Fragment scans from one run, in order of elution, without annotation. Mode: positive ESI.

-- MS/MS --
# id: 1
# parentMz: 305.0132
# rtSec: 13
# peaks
144.9576 <201>
154.9439 <215>
162.9705 <200>
172.9545 <179>
182.9406 <466>
183.9422 <175>
184.9395 <255>
190.9680 <430>
192.9654 <257>
200.9542 <483>
202.9512 <254>
218.9653 <999>
219.9670 <292>
220.9636 <623>

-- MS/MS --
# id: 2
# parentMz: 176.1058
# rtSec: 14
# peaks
71.0121 <80>
75.0079 <36>
84.9942 <583>
85.9974 <41>
98.0649 <33>
100.0796 <58>
114.0615 <371>
117.0258 <179>
127.0359 <52>
128.0790 <194>
142.0613 <64>
144.0759 <83>
174.0901 <999>
176.1057 <833>

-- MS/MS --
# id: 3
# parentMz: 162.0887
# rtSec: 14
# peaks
84.9939 <82>
88.0428 <22>
98.0649 <23>
100.9848 <16>
101.0283 <31>
102.0604 <175>
103.0078 <123>
104.0111 <16>
114.0607 <20>
116.0771 <180>
117.0811 <32>
128.0808 <16>
160.0729 <140>
162.0891 <999>

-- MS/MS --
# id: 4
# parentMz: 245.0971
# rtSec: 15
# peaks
137.0442 <302>
138.0511 <69>
150.0537 <198>
151.0604 <89>
155.0568 <66>
163.0634 <72>
168.0666 <80>
183.0544 <60>
184.0630 <254>
186.0786 <999>
187.0815 <74>
209.0735 <101>
230.0724 <295>
245.0968 <454>

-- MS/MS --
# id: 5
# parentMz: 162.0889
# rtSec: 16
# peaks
83.0351 <21>
84.9951 <56>
86.0616 <22>
98.0299 <20>
98.0630 <30>
101.0276 <39>
101.9454 <20>
102.0604 <151>
103.0077 <106>
116.0776 <174>
119.9594 <28>
160.0731 <167>
160.1092 <22>
162.0887 <999>

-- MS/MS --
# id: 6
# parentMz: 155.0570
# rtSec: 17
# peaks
68.0116 <39>
95.0279 <212>
109.0455 <999>
110.0531 <671>
111.0598 <91>
137.0438 <112>
155.0568 <446>

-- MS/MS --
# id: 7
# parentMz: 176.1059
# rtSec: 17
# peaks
75.0093 <131>
84.9946 <900>
87.0104 <125>
114.0617 <285>
117.0263 <206>
127.0342 <172>
128.0799 <300>
133.0266 <188>
144.0758 <145>
146.0387 <108>
152.9910 <117>
161.0238 <164>
174.0901 <999>
176.1060 <828>

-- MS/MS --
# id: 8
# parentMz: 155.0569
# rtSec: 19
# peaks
68.0115 <29>
95.0277 <210>
109.0455 <999>
110.0527 <656>
111.0591 <98>
137.0446 <129>
155.0564 <504>

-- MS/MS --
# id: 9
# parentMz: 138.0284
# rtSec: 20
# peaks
65.0019 <69>
77.9986 <117>
79.0061 <98>
80.0143 <27>
92.0164 <430>
93.0237 <136>
94.0322 <580>
95.0339 <37>
96.0112 <93>
110.0300 <165>
111.0331 <21>
125.0192 <27>
136.0134 <31>
138.0281 <999>

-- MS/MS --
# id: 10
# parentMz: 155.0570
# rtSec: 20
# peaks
68.0120 <32>
95.0278 <187>
109.0456 <999>
110.0528 <632>
111.0586 <58>
137.0443 <114>
155.0568 <455>

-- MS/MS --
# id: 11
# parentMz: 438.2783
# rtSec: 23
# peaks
125.0295 <35>
125.0686 <28>
145.0390 <27>
181.0297 <27>
183.0125 <33>
185.0748 <25>
207.1008 <29>
209.1153 <25>
373.1582 <37>
406.2537 <39>
420.2328 <27>
423.1872 <26>
436.2662 <213>
438.2790 <999>

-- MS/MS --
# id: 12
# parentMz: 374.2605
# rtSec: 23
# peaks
58.0279 <803>
107.0551 <623>
123.0874 <546>
131.0552 <608>
145.0738 <726>
157.0776 <716>
158.0920 <865>
165.0506 <623>
169.0741 <561>
181.0772 <551>
183.0966 <659>
211.1308 <633>
348.2464 <602>
374.2633 <999>

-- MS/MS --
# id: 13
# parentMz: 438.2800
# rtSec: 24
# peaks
84.0441 <53>
158.9525 <51>
161.0719 <78>
172.0704 <59>
191.0838 <49>
195.0986 <49>
203.0486 <68>
206.0978 <61>
217.1013 <48>
377.1487 <64>
405.1712 <58>
406.1809 <50>
436.2628 <999>
438.2785 <573>

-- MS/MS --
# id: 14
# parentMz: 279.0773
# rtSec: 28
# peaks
92.0162 <346>
95.0275 <44>
108.0136 <705>
122.0418 <95>
123.0504 <34>
124.0584 <999>
125.0418 <33>
125.0611 <80>
155.9871 <391>
156.9912 <32>
186.0112 <369>
204.0246 <492>
213.0941 <216>
279.0779 <146>

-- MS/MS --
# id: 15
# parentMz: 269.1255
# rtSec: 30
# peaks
71.0236 <23>
130.0390 <30>
155.0364 <31>
156.0444 <47>
170.0591 <20>
171.0692 <93>
226.0795 <48>
239.0779 <32>
253.0942 <49>
254.1010 <999>
255.1047 <143>
269.1252 <280>

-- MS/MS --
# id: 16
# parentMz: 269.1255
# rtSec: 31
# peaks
71.0240 <35>
143.0574 <21>
145.0737 <20>
155.0335 <28>
156.0453 <36>
169.0503 <25>
171.0688 <85>
183.0314 <24>
226.0805 <45>
239.0765 <31>
253.0917 <55>
254.1011 <999>
255.1028 <128>
269.1254 <222>

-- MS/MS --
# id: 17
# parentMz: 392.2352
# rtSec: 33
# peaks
105.0395 <147>
107.0552 <163>
133.0739 <178>
147.0558 <180>
157.0769 <142>
161.0360 <180>
163.0511 <190>
164.0219 <188>
175.0545 <181>
176.0603 <160>
332.2119 <156>
346.1908 <999>
390.2537 <177>
392.2340 <149>

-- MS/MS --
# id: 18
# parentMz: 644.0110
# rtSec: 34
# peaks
325.2049 <999>
326.2057 <266>
327.2153 <455>
329.1234 <168>
329.2314 <70>
339.1843 <478>
340.1876 <91>
341.1991 <759>
342.2035 <218>
343.2167 <250>
344.2232 <85>
355.2160 <88>
391.1997 <102>
644.0146 <234>

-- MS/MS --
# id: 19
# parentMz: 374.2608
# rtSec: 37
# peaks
147.0907 <459>
155.0626 <545>
157.0747 <487>
159.0579 <417>
161.0736 <757>
169.0779 <606>
173.0733 <454>
177.0666 <450>
213.1041 <426>
215.0912 <516>
317.1565 <475>
355.1741 <925>
356.1852 <508>
374.2629 <999>

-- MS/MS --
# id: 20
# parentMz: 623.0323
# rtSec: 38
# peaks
331.9445 <121>
351.9492 <56>
353.9463 <48>
393.9634 <155>
413.9712 <94>
415.9654 <118>
455.9810 <134>
457.9782 <56>
475.9898 <158>
477.9863 <307>
540.0045 <854>
541.0056 <105>
558.0157 <239>
623.0325 <999>

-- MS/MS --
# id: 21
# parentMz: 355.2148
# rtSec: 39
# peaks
79.0185 <42>
93.0368 <121>
95.0126 <48>
105.0400 <95>
107.0193 <58>
122.0676 <49>
131.0589 <91>
149.0755 <85>
163.0525 <62>
173.0774 <59>
183.0983 <41>
231.1561 <42>
353.1660 <53>
355.2153 <999>

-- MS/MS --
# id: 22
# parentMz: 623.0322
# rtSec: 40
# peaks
289.9300 <56>
331.9441 <92>
351.9503 <57>
393.9632 <191>
413.9702 <109>
415.9678 <118>
455.9825 <159>
457.9793 <47>
475.9889 <174>
477.9853 <313>
540.0046 <827>
541.0063 <99>
558.0154 <274>
623.0324 <999>

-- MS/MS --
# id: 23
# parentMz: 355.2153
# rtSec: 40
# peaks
95.0540 <52>
107.0554 <58>
109.0325 <53>
119.0558 <86>
123.0543 <54>
131.0583 <47>
138.0650 <50>
147.0546 <62>
155.0597 <47>
159.0592 <63>
163.0878 <51>
165.0713 <50>
281.1757 <55>
355.2141 <999>

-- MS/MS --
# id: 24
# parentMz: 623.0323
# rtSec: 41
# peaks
289.9310 <45>
331.9442 <100>
351.9496 <50>
393.9644 <149>
413.9698 <84>
415.9665 <118>
455.9825 <158>
457.9769 <52>
475.9910 <153>
477.9857 <275>
540.0036 <811>
541.0067 <93>
558.0170 <293>
623.0315 <999>

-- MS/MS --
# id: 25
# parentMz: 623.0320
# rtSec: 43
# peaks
289.9299 <56>
331.9440 <86>
351.9515 <48>
393.9644 <136>
413.9709 <110>
415.9668 <78>
455.9827 <132>
475.9893 <150>
477.9852 <274>
540.0038 <768>
541.0049 <83>
558.0147 <222>
559.0156 <48>
623.0322 <999>

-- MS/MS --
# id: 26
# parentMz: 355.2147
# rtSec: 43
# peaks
81.0360 <34>
105.0387 <60>
107.0546 <36>
121.0716 <41>
123.0522 <61>
135.0882 <37>
145.0754 <51>
185.1150 <37>
188.1340 <31>
191.0200 <37>
223.1322 <40>
227.1261 <51>
353.1863 <54>
355.2158 <999>

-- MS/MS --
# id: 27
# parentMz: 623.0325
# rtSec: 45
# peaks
289.9312 <55>
331.9440 <90>
351.9500 <65>
393.9633 <184>
413.9703 <84>
415.9660 <113>
455.9829 <153>
457.9794 <56>
475.9900 <163>
477.9851 <305>
540.0044 <773>
541.0073 <115>
558.0150 <278>
623.0330 <999>

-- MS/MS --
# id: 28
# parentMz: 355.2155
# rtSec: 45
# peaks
99.0129 <52>
129.0414 <40>
135.0546 <40>
143.0569 <57>
145.0734 <58>
147.0927 <90>
149.0706 <54>
153.0633 <41>
160.0890 <39>
173.1120 <87>
175.0894 <43>
185.1129 <47>
209.0972 <45>
355.2144 <999>

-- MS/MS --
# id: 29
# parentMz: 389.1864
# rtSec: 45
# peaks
119.0565 <88>
149.0320 <88>
175.0913 <74>
303.1422 <88>
327.2169 <119>
343.1768 <66>
356.1847 <68>
359.1860 <76>
361.1928 <107>
371.1722 <168>
373.1831 <83>
374.2544 <87>
387.1699 <434>
389.1852 <999>

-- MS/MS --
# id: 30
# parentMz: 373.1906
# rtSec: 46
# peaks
91.0217 <70>
107.0558 <110>
119.0577 <76>
145.0747 <79>
149.0711 <89>
171.0941 <70>
173.0709 <152>
223.1315 <96>
339.1816 <121>
355.1755 <149>
357.1939 <110>
371.1730 <194>
371.2086 <159>
373.1911 <999>

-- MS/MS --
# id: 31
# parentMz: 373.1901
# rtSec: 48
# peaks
111.0150 <73>
131.0590 <71>
149.0708 <75>
159.0934 <75>
173.0755 <107>
181.0611 <70>
191.0848 <111>
209.1121 <93>
268.9634 <77>
339.1808 <120>
355.1820 <120>
357.1941 <89>
371.1744 <279>
373.1903 <999>

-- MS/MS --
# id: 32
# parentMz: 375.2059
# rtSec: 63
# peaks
107.0550 <115>
121.0737 <117>
133.0728 <120>
135.0549 <108>
145.0762 <82>
149.0715 <98>
177.0696 <100>
339.1829 <771>
340.1849 <94>
357.1933 <639>
358.1984 <132>
359.1762 <170>
373.1882 <538>
375.2054 <999>

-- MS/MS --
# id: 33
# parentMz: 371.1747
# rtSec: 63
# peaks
81.0360 <43>
119.0550 <45>
128.1156 <43>
135.0562 <53>
161.0746 <48>
185.1072 <48>
201.0733 <38>
229.0622 <48>
339.1867 <45>
343.1805 <43>
355.1846 <58>
357.1996 <48>
369.1968 <134>
371.1748 <999>

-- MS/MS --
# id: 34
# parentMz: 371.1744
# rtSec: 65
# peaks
105.0371 <34>
128.0339 <27>
135.0541 <36>
147.0902 <30>
157.0755 <31>
159.0888 <29>
210.9276 <28>
215.0431 <29>
339.1852 <27>
355.1790 <42>
357.1922 <32>
369.1516 <35>
369.1951 <67>
371.1732 <999>

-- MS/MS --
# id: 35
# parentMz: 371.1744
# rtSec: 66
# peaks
105.0423 <31>
118.9535 <40>
133.0729 <44>
145.0763 <35>
171.0949 <33>
213.1103 <34>
247.9161 <38>
339.1874 <34>
343.1895 <36>
355.1786 <52>
369.1599 <45>
369.2005 <84>
369.2397 <33>
371.1747 <999>

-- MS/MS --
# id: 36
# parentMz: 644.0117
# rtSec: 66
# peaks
289.1317 <69>
325.2032 <999>
326.2074 <244>
327.2193 <640>
328.2195 <74>
331.1401 <103>
339.1835 <429>
340.1854 <138>
341.1971 <638>
343.1869 <97>
344.2245 <68>
357.1945 <68>
387.1634 <63>
644.0086 <145>

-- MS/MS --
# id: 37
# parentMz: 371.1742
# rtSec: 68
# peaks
95.0539 <74>
121.0749 <71>
125.0340 <45>
145.0763 <61>
169.0778 <48>
171.0959 <43>
189.0662 <42>
289.1318 <44>
337.1647 <59>
353.1617 <43>
355.1768 <82>
355.9371 <43>
369.1555 <71>
371.1744 <999>

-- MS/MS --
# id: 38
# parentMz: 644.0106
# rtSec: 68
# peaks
279.1095 <61>
325.2037 <999>
326.2069 <330>
327.2188 <626>
328.2258 <118>
329.1287 <90>
339.1815 <536>
340.1903 <154>
341.1988 <684>
342.2047 <259>
343.2155 <161>
345.1714 <58>
355.2162 <91>
644.0095 <241>

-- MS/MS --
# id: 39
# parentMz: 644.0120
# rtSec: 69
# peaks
315.1438 <81>
325.2030 <867>
326.2058 <256>
327.2191 <775>
328.2224 <256>
329.1273 <92>
329.2072 <90>
339.1814 <815>
340.1878 <154>
341.2004 <999>
342.2021 <258>
343.2119 <236>
355.2082 <80>
644.0184 <285>

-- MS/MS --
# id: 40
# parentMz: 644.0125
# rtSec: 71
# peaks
293.1214 <45>
323.1933 <118>
325.2044 <999>
326.2051 <402>
327.2189 <637>
328.2213 <120>
329.2379 <42>
339.1833 <452>
340.1823 <137>
341.1999 <688>
342.2009 <217>
343.2179 <128>
357.1902 <57>
644.0105 <256>

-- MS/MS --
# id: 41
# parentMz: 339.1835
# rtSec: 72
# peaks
91.0204 <232>
97.0336 <241>
107.0564 <321>
121.0714 <244>
123.0505 <190>
133.0734 <379>
143.0577 <221>
145.0753 <385>
149.0703 <401>
159.0570 <283>
161.0715 <259>
277.1244 <186>
337.1648 <284>
339.1837 <999>

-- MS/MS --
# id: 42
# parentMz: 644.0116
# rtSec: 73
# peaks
315.1620 <59>
325.2025 <999>
326.2060 <206>
327.2184 <859>
328.2220 <217>
329.2341 <62>
339.1831 <385>
340.1877 <166>
341.1991 <723>
342.2032 <171>
343.2138 <118>
355.2047 <55>
373.1885 <121>
644.0095 <156>

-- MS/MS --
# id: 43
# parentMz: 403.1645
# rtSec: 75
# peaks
84.9247 <83>
145.0777 <99>
187.0546 <104>
205.0932 <81>
245.0983 <117>
251.1084 <136>
341.1995 <213>
342.2033 <100>
357.1517 <165>
358.2299 <999>
359.2310 <286>
400.2166 <179>
401.1450 <126>
403.1669 <364>

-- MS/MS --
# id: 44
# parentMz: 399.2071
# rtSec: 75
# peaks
81.0345 <55>
95.0529 <60>
133.9455 <64>
135.0896 <55>
145.0759 <78>
161.0724 <60>
162.9841 <53>
223.0869 <62>
255.1629 <66>
339.1822 <278>
340.1833 <89>
341.1972 <275>
369.1719 <56>
399.2058 <999>

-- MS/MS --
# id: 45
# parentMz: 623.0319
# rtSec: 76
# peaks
289.9303 <50>
331.9437 <83>
351.9516 <54>
393.9636 <111>
413.9707 <93>
415.9662 <99>
455.9825 <174>
457.9796 <64>
475.9891 <190>
477.9860 <296>
540.0037 <777>
541.0057 <81>
558.0140 <242>
623.0318 <999>

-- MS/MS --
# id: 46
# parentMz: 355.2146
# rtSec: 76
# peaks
93.0382 <30>
105.0375 <25>
107.0580 <30>
125.0318 <48>
133.0717 <32>
137.0729 <30>
147.0524 <32>
151.0848 <27>
187.0503 <36>
220.0887 <28>
229.0197 <27>
310.9049 <28>
353.1982 <37>
355.2156 <999>

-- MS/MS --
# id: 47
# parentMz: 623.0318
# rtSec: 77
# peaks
289.9326 <38>
331.9424 <72>
351.9494 <58>
393.9622 <138>
413.9717 <112>
415.9654 <109>
455.9841 <120>
457.9794 <46>
475.9897 <169>
477.9858 <333>
540.0045 <769>
541.0071 <108>
558.0145 <248>
623.0320 <999>

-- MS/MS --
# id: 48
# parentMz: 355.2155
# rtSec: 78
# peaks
81.0339 <43>
93.0366 <48>
97.0325 <33>
121.0351 <38>
135.0582 <34>
137.0709 <42>
158.0829 <37>
159.0908 <37>
168.0735 <52>
186.1207 <38>
315.1101 <35>
353.1648 <55>
353.1974 <39>
355.2146 <999>

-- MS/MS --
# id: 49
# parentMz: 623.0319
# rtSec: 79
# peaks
289.9302 <49>
331.9435 <72>
351.9501 <67>
393.9636 <173>
413.9702 <90>
415.9668 <124>
455.9822 <168>
457.9763 <45>
475.9897 <177>
477.9850 <298>
540.0035 <771>
541.0052 <89>
558.0143 <250>
623.0322 <999>

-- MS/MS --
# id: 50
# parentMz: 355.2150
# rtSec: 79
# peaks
95.0187 <46>
119.0553 <83>
127.0836 <38>
143.0592 <46>
144.9682 <33>
147.0925 <43>
163.0505 <45>
171.0915 <32>
185.0586 <35>
185.0767 <47>
339.1925 <40>
341.1753 <50>
353.1939 <36>
355.2142 <999>

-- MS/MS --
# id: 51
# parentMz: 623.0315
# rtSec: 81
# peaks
289.9309 <54>
331.9437 <80>
351.9501 <56>
353.9484 <43>
393.9633 <148>
413.9708 <93>
415.9661 <84>
455.9830 <141>
475.9904 <165>
477.9845 <254>
540.0036 <811>
541.0053 <79>
558.0147 <256>
623.0320 <999>

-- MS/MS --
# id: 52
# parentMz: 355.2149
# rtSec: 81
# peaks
83.0513 <41>
105.0387 <40>
130.0580 <32>
133.0742 <44>
135.0902 <41>
143.0552 <72>
156.0710 <41>
189.0799 <35>
233.0938 <38>
327.1163 <37>
330.9045 <36>
341.1608 <34>
353.2029 <41>
355.2163 <999>

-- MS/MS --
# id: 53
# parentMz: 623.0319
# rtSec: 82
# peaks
289.9284 <47>
331.9432 <100>
351.9505 <66>
393.9627 <177>
413.9703 <86>
415.9653 <115>
455.9824 <148>
457.9760 <65>
475.9898 <165>
477.9850 <344>
540.0043 <818>
541.0067 <88>
558.0154 <274>
623.0323 <999>

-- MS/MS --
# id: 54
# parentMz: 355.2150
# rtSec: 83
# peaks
105.0389 <30>
109.0314 <32>
114.9763 <36>
119.0571 <29>
123.0495 <30>
131.0577 <33>
133.0735 <43>
143.0595 <53>
160.8975 <28>
161.0697 <30>
163.0879 <33>
180.0803 <35>
188.8971 <40>
355.2152 <999>

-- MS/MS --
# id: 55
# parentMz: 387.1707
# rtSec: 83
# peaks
157.0760 <102>
165.0683 <109>
209.0691 <122>
225.0246 <111>
325.2028 <314>
327.2156 <218>
341.1236 <146>
343.1707 <97>
355.1412 <450>
359.1806 <305>
372.1735 <102>
385.1516 <198>
385.2277 <203>
387.1705 <999>

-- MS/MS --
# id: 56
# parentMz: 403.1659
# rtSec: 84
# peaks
177.0701 <79>
188.0265 <94>
191.0771 <92>
205.0916 <110>
247.1161 <72>
271.0785 <434>
340.2170 <84>
341.1992 <162>
357.1675 <73>
358.2275 <999>
359.2307 <368>
371.1418 <105>
401.1832 <97>
403.1642 <219>

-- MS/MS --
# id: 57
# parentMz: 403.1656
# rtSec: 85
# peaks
175.0553 <141>
188.0222 <160>
271.0793 <963>
272.0827 <120>
284.1233 <153>
299.1126 <134>
341.2016 <143>
357.1208 <148>
358.2267 <999>
359.2340 <214>
400.2062 <143>
401.1881 <119>
401.2227 <135>
403.1646 <402>

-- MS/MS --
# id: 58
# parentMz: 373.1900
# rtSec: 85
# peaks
95.0522 <46>
117.0405 <66>
119.0563 <53>
157.0786 <83>
171.0924 <79>
183.0979 <53>
185.1107 <43>
247.1122 <129>
295.0926 <46>
343.1464 <52>
353.1640 <51>
355.1732 <75>
371.1726 <520>
373.1881 <999>

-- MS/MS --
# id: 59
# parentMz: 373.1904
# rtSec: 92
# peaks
79.0200 <68>
93.0368 <55>
109.0345 <66>
133.0731 <89>
163.0519 <59>
187.0907 <67>
203.0477 <247>
233.0992 <237>
255.1512 <55>
306.9865 <58>
315.1498 <84>
355.1863 <75>
371.1751 <770>
373.1886 <999>

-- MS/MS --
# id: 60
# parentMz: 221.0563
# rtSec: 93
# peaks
91.0218 <57>
108.9796 <174>
116.9460 <106>
117.0273 <90>
132.9412 <69>
135.9948 <146>
140.9961 <63>
150.0108 <428>
151.0110 <106>
159.9987 <58>
177.0255 <889>
178.0134 <55>
178.0305 <74>
221.0568 <999>

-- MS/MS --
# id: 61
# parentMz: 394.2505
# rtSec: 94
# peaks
107.0544 <151>
150.0401 <225>
151.0499 <289>
157.0779 <161>
165.0676 <240>
175.0503 <205>
189.0680 <174>
203.0853 <284>
245.0920 <999>
246.0924 <194>
301.1660 <210>
331.1772 <155>
333.1970 <183>
376.2390 <380>

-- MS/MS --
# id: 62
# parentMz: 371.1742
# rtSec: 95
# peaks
105.0390 <65>
121.0733 <51>
131.0566 <58>
159.0955 <49>
161.1087 <60>
173.0724 <55>
181.0815 <69>
343.1799 <46>
353.1587 <45>
355.1795 <62>
369.1634 <103>
369.1887 <152>
369.2316 <62>
371.1733 <999>

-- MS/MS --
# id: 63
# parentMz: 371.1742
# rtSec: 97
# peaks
109.0672 <49>
119.0550 <47>
133.0741 <54>
147.0893 <42>
161.0727 <40>
163.0554 <43>
175.0538 <50>
189.0681 <51>
353.1630 <38>
355.1801 <38>
369.1589 <201>
369.1967 <174>
369.2322 <100>
371.1748 <999>

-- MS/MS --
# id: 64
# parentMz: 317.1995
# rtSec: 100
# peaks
105.0393 <599>
107.0555 <747>
119.0562 <999>
121.0726 <443>
131.0583 <623>
133.0737 <723>
143.0591 <683>
145.0747 <734>
147.0912 <563>
157.0767 <654>
159.0924 <723>
161.0725 <642>
171.0947 <627>
183.0936 <487>

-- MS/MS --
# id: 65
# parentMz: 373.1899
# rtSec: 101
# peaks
97.0319 <43>
131.0567 <55>
149.0711 <41>
163.0871 <51>
180.0782 <42>
181.0760 <56>
197.0254 <51>
203.0902 <43>
315.1524 <64>
355.1834 <106>
355.9394 <50>
371.1378 <89>
371.1736 <529>
373.1904 <999>

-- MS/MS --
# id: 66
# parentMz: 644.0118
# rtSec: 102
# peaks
323.1832 <62>
325.2007 <999>
326.2042 <152>
327.2189 <872>
328.2231 <60>
339.1817 <465>
340.1877 <218>
341.1978 <762>
342.1990 <243>
343.2138 <168>
357.1976 <123>
602.0206 <93>
622.0272 <61>
644.0151 <200>

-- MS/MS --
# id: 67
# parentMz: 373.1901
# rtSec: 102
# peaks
131.0573 <47>
159.0907 <53>
161.0733 <81>
171.0942 <60>
175.0856 <65>
177.0668 <47>
225.1097 <51>
270.9567 <64>
307.9789 <52>
315.1467 <58>
329.1694 <47>
355.1843 <127>
371.1756 <474>
373.1905 <999>

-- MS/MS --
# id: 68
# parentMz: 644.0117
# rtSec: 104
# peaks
323.1877 <64>
325.2034 <999>
326.2066 <193>
327.2179 <619>
328.2246 <227>
329.2302 <71>
339.1833 <390>
340.1833 <94>
341.1971 <855>
342.2039 <250>
343.1801 <60>
343.2118 <169>
357.1924 <85>
644.0114 <106>

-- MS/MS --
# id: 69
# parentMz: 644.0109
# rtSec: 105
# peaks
325.2033 <999>
326.2082 <225>
327.1801 <77>
327.2191 <686>
328.2217 <220>
329.2263 <103>
331.1366 <59>
339.1816 <680>
340.1864 <146>
341.1983 <792>
342.2053 <213>
343.2139 <80>
357.1900 <62>
644.0098 <224>

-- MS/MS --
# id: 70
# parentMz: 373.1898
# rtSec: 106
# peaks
91.0200 <77>
105.0378 <76>
163.0502 <71>
190.0709 <65>
203.0843 <76>
245.9229 <72>
298.9780 <103>
329.1637 <109>
355.1750 <125>
357.1540 <106>
357.1980 <65>
371.1729 <610>
371.2106 <243>
373.1887 <999>

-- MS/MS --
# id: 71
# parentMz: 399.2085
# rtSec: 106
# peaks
115.9295 <127>
121.0709 <51>
130.0511 <55>
131.0555 <58>
133.0747 <80>
147.0558 <80>
175.0877 <69>
225.0250 <54>
339.1818 <331>
341.1985 <186>
355.1811 <55>
357.1934 <52>
383.1776 <68>
399.2078 <999>

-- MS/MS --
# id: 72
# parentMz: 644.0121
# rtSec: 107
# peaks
323.1875 <49>
325.2037 <870>
326.2060 <191>
327.2187 <585>
328.2225 <171>
329.2314 <55>
339.1844 <393>
340.1891 <75>
341.1987 <999>
342.2002 <160>
343.2117 <131>
344.2133 <60>
357.1987 <52>
644.0117 <189>

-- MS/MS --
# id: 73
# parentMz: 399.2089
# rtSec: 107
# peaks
115.9277 <62>
131.0587 <60>
163.0480 <83>
187.0915 <59>
191.0874 <67>
205.0308 <68>
283.1194 <69>
339.1803 <290>
340.1849 <134>
341.1983 <152>
355.1432 <68>
357.1969 <80>
397.1857 <87>
399.2062 <999>

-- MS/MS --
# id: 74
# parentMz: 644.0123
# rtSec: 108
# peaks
323.1884 <82>
324.1926 <50>
325.2024 <999>
326.2047 <368>
327.2196 <550>
328.2242 <259>
339.1847 <527>
340.1847 <194>
341.1989 <864>
342.2000 <270>
343.2164 <114>
355.2177 <54>
387.1755 <49>
644.0153 <165>

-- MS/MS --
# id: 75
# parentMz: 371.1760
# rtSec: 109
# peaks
93.0365 <69>
95.0185 <87>
105.0383 <108>
145.0746 <67>
147.0925 <61>
173.1068 <68>
177.0709 <64>
250.9339 <87>
353.1604 <81>
355.1800 <72>
369.1509 <180>
369.1952 <215>
369.2341 <119>
371.1768 <999>

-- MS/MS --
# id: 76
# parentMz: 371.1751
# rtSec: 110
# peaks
91.0207 <50>
107.0559 <69>
134.0768 <55>
137.0686 <50>
140.9987 <53>
171.0917 <63>
175.0913 <79>
199.1281 <62>
267.1591 <50>
355.1691 <75>
355.9469 <62>
369.1598 <194>
369.2327 <50>
371.1730 <999>

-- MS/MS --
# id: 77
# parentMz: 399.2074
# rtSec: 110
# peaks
93.0382 <206>
115.9291 <168>
159.0946 <65>
161.1093 <92>
163.0480 <70>
165.0425 <78>
180.0791 <77>
185.1100 <90>
187.0930 <85>
295.1778 <69>
339.1831 <433>
341.2010 <446>
357.1933 <147>
399.2060 <999>

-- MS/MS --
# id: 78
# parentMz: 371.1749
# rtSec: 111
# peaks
91.0210 <54>
105.0370 <63>
107.0534 <73>
145.0413 <62>
149.0672 <60>
167.0828 <58>
245.9212 <65>
246.9056 <56>
247.9212 <62>
355.1816 <158>
369.1584 <127>
369.1912 <99>
369.2247 <66>
371.1739 <999>

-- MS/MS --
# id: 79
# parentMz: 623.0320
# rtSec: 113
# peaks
289.9304 <44>
331.9445 <95>
351.9517 <56>
393.9626 <167>
413.9691 <100>
415.9670 <90>
455.9827 <150>
457.9787 <57>
475.9883 <144>
477.9855 <299>
540.0034 <839>
541.0053 <89>
558.0138 <242>
623.0312 <999>

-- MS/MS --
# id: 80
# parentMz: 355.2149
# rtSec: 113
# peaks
93.0377 <69>
107.0552 <33>
135.0894 <35>
149.0368 <40>
151.9995 <34>
159.0948 <40>
161.0722 <54>
163.0042 <48>
169.0818 <40>
187.0858 <42>
297.1255 <53>
339.1825 <52>
353.2018 <39>
355.2143 <999>

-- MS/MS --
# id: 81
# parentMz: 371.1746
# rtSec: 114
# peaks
90.9833 <66>
109.0695 <65>
128.1179 <79>
135.0545 <97>
157.0753 <87>
159.0939 <109>
181.0794 <72>
185.1111 <64>
197.1123 <126>
355.1771 <84>
355.9452 <72>
369.1610 <138>
369.2315 <128>
371.1758 <999>

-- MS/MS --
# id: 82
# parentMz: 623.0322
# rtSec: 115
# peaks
289.9305 <54>
331.9451 <71>
351.9508 <51>
393.9630 <152>
413.9712 <104>
415.9667 <112>
455.9832 <143>
457.9792 <48>
475.9891 <166>
477.9856 <322>
540.0042 <811>
541.0075 <83>
558.0164 <270>
623.0316 <999>

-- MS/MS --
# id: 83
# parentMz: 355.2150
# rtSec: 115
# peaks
107.0542 <65>
119.0566 <38>
130.0508 <39>
133.0743 <36>
143.0575 <36>
161.0752 <40>
173.1083 <43>
176.9147 <39>
177.0639 <49>
190.0528 <34>
195.0981 <35>
311.1812 <48>
339.1797 <36>
355.2153 <999>

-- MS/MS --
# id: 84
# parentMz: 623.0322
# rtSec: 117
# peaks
325.2021 <43>
331.9438 <70>
351.9504 <70>
393.9640 <167>
413.9697 <93>
415.9645 <127>
455.9839 <148>
457.9794 <46>
475.9892 <195>
477.9856 <333>
540.0032 <804>
541.0045 <99>
558.0145 <268>
623.0319 <999>

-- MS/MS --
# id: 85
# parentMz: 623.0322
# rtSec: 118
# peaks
331.9439 <99>
351.9503 <66>
393.9622 <139>
395.9578 <36>
413.9702 <97>
415.9667 <100>
455.9828 <130>
475.9888 <167>
477.9851 <275>
540.0039 <735>
541.0074 <77>
558.0158 <253>
623.0321 <999>

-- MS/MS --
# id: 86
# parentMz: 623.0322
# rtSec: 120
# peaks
331.9443 <92>
351.9487 <52>
353.9478 <46>
393.9633 <194>
413.9690 <125>
415.9661 <112>
455.9820 <176>
457.9777 <50>
475.9888 <163>
477.9862 <273>
540.0038 <938>
541.0071 <88>
558.0142 <287>
623.0328 <999>

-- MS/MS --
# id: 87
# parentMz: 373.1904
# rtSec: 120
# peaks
84.9900 <34>
109.0703 <37>
121.0745 <42>
147.0532 <37>
147.0886 <37>
171.1088 <35>
185.1120 <32>
213.1092 <51>
297.1962 <72>
301.0883 <34>
315.1441 <42>
355.1893 <62>
371.1756 <251>
373.1905 <999>

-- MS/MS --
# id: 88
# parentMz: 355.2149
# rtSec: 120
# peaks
90.9440 <30>
93.0356 <43>
105.0389 <42>
109.0736 <29>
135.0910 <28>
145.0765 <42>
149.0714 <33>
183.0942 <27>
212.9330 <28>
310.1757 <27>
339.1530 <34>
353.1657 <50>
355.2157 <999>

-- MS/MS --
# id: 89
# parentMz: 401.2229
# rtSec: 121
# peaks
115.9303 <15>
119.0544 <19>
133.9449 <21>
159.0928 <22>
171.0972 <18>
188.0229 <25>
227.0908 <12>
339.1821 <78>
341.1982 <219>
342.2017 <49>
359.1753 <14>
385.1647 <13>
399.2075 <143>
401.2225 <999>

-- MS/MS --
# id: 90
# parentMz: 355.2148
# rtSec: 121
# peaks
81.0326 <32>
105.0388 <29>
107.0523 <30>
131.0575 <49>
135.0193 <38>
135.0536 <29>
149.0712 <32>
151.0329 <32>
155.0100 <33>
157.0763 <44>
219.0557 <30>
285.1682 <36>
353.1673 <61>
355.2154 <999>

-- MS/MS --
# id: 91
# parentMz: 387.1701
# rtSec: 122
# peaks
161.0705 <110>
188.0217 <90>
198.0819 <88>
229.0679 <80>
299.1207 <103>
327.2175 <121>
341.1708 <172>
342.1650 <84>
359.1764 <168>
371.1742 <92>
385.1574 <146>
385.2262 <146>
385.2772 <79>
387.1726 <999>

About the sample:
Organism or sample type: Sarcophyton glaucum
Acquired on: maXis
Study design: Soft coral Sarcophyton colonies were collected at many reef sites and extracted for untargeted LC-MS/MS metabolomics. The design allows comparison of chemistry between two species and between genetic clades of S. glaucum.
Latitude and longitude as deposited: 7.54 N, 134.47 E
Extract: dichloromethane-methanol (1:1)
Genotype: clade F
Method: C18 reverse phase, ESI positive, maXis
Material: soft coral tissue, dried
Title: Sarcophyton coral samples from Palau
